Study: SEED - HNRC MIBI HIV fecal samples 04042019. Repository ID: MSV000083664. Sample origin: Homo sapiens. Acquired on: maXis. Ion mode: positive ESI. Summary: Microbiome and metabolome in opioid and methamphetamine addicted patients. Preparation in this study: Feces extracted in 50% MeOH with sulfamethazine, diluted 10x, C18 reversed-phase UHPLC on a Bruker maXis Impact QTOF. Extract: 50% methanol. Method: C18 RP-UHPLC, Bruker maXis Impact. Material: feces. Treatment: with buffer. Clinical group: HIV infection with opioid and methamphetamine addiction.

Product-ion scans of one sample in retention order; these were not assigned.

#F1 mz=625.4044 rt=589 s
622.040 (100), 625.404 (27), 623.043 (26), 540.017 (13), 477.998 (6), 558.027 (5), 393.975 (4), 455.995 (4), 476.000 (3), 541.019 (2), 331.960 (2), 289.950 (2)

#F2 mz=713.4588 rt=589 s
713.459 (100), 414.310 (15), 710.543 (9), 339.274 (5), 454.301 (5), 711.545 (5), 415.309 (4), 455.300 (3), 679.501 (3), 149.136 (2), 215.179 (2), 158.086 (2), 321.261 (2), 322.264 (2), 201.167 (1), 147.124 (1), 429.337 (1)

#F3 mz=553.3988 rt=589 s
313.186 (100), 553.400 (50), 314.189 (19), 550.637 (10), 263.202 (7), 551.642 (6), 315.181 (5), 312.181 (3)

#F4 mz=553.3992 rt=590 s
313.186 (100), 553.398 (53), 314.189 (20), 550.642 (9), 263.201 (8), 315.185 (7), 551.640 (3), 312.178 (2)

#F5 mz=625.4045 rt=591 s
622.040 (100), 625.403 (27), 623.042 (25), 540.016 (11), 477.999 (4), 558.027 (3), 476.004 (3), 393.980 (3), 455.995 (2), 413.987 (2), 415.981 (2)

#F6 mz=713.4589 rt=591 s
713.457 (100), 414.309 (13), 710.544 (4), 710.519 (4), 339.271 (3), 711.507 (2), 655.503 (1)

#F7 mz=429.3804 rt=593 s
165.095 (100), 177.093 (20), 191.110 (18), 429.383 (14), 137.097 (10), 149.101 (10), 427.313 (9), 205.127 (9), 151.078 (9), 121.066 (8), 167.076 (7), 175.119 (6), 184.889 (6), 166.098 (6), 219.141 (6), 163.116 (6), 168.079 (5), 121.104 (5), 173.095 (5), 303.241 (5), 165.062 (4), 203.108 (4)

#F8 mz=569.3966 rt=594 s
569.394 (100), 283.292 (21), 282.288 (11), 311.316 (9), 566.349 (8), 310.315 (7), 184.893 (7), 401.207 (5), 328.348 (5), 300.311 (5), 567.369 (5), 299.315 (4), 281.302 (4)

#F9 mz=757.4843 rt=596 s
757.483 (100), 755.602 (2)

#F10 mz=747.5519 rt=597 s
747.552 (100), 629.481 (4), 627.449 (3), 744.564 (3), 216.926 (3), 581.464 (3), 256.242 (2), 625.437 (2)

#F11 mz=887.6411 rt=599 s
887.637 (100), 307.270 (4), 883.681 (2), 627.449 (2), 625.440 (2), 725.365 (2), 885.603 (1)

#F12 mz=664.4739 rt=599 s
625.426 (100), 627.444 (45), 626.431 (44), 133.089 (25), 277.217 (18), 629.482 (17), 343.231 (10), 661.527 (10), 607.494 (10)
